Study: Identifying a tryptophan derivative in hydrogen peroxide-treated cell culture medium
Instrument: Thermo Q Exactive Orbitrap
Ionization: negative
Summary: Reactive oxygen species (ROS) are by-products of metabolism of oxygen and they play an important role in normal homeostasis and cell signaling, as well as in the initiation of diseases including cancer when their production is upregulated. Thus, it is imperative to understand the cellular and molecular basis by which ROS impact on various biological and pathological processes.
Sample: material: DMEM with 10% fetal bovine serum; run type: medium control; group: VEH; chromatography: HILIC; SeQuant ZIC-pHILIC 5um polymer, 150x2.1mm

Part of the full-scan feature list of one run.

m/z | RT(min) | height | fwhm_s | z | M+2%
79.9562 | 14.54 | 6.6e4 | 8 | - | -
156.9260 | 14.54 | 2.3e4 | 31 | - | -
91.0389 | 14.56 | 1.1e5 | 7 | - | -
450.7920 | 14.56 | 3.1e4 | 17 | - | -
117.0547 | 14.56 | 2.3e4 | 69 | - | -
217.9084 | 14.56 | 2.2e4 | 17 | - | -
152.9167 | 14.58 | 1.6e5 | 26 | - | -
434.8268 | 14.58 | 7.3e4 | 15 | - | -
93.0179 | 14.58 | 6.2e4 | 8 | - | -
412.8442 | 14.58 | 4.9e4 | 16 | - | -
134.9150 | 14.58 | 4.6e4 | 27 | - | -
198.9268 | 14.58 | 3.6e4 | 17 | - | -
178.9120 | 14.58 | 3.2e4 | 15 | - | -
308.0482 | 14.58 | 2.9e4 | 20 | - | -
196.9728 | 14.58 | 2.2e4 | 16 | - | -
197.9219 | 14.58 | 2.1e4 | 17 | - | -
136.9391 | 14.60 | 1.6e5 | 23 | 1 | 19
314.8648 | 14.60 | 1.3e5 | 17 | 1 | -
98.9726 | 14.60 | 4.7e4 | 12 | - | -
256.8902 | 14.60 | 3.3e4 | 17 | - | -
272.9049 | 14.60 | 3.2e4 | 15 | - | -
157.1342 | 14.60 | 2.1e4 | 12 | - | -
292.8951 | 14.62 | 1.5e5 | 12 | - | -
145.0510 | 14.62 | 1.1e5 | 24 | - | -
218.9048 | 14.62 | 1.1e5 | 23 | - | -
236.8834 | 14.62 | 8.5e4 | 15 | - | -
131.0352 | 14.62 | 8.1e4 | 22 | - | -
180.9418 | 14.62 | 4.5e4 | 23 | - | -
120.9367 | 14.62 | 4.0e4 | 18 | - | -
118.0400 | 14.62 | 3.7e4 | 28 | - | -
171.0667 | 14.62 | 3.2e4 | 15 | - | -
198.9183 | 14.65 | 5.8e4 | 17 | - | -
316.8729 | 14.65 | 4.6e4 | 15 | - | -
157.0512 | 14.65 | 4.0e4 | 26 | - | -
136.9515 | 14.65 | 3.9e4 | 15 | - | -
98.9368 | 14.65 | 3.3e4 | 18 | - | -
156.9384 | 14.65 | 3.1e4 | 17 | - | -
100.9590 | 14.65 | 2.5e4 | 13 | - | -
259.8394 | 14.65 | 2.4e4 | 14 | - | -
194.9750 | 14.67 | 1.7e5 | 8 | - | -
